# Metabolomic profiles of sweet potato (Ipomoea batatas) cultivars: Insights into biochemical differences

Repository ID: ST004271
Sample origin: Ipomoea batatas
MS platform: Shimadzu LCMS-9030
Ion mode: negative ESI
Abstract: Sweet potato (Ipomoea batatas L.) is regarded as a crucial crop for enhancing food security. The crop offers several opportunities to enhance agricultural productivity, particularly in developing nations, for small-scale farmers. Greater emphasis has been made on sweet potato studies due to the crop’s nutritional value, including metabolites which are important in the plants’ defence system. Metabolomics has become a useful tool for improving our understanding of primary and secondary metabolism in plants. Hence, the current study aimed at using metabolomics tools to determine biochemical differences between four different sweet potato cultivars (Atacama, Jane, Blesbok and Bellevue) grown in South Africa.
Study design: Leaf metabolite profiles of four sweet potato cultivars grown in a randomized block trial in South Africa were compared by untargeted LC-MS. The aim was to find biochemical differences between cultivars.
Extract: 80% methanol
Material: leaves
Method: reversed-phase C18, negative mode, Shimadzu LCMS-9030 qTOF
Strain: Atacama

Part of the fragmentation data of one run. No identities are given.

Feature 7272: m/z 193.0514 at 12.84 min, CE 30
#Mass	INTENSITY
133.030	999

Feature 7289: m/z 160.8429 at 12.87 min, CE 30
#Mass	INTENSITY
143.888	999

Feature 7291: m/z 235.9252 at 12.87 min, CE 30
#Mass	INTENSITY
102.948	999

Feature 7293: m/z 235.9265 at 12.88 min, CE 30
#Mass	INTENSITY
102.948	999

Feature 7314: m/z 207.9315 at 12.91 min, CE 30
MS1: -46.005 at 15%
#Mass	INTENSITY
101.940	999

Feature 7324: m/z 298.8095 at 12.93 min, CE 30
#Mass	INTENSITY
126.905	999

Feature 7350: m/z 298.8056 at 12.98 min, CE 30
#Mass	INTENSITY
126.905	999

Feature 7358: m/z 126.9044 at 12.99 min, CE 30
#Mass	INTENSITY
126.903	999

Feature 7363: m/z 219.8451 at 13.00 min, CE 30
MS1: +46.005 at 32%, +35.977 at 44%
#Mass	INTENSITY
154.829	999
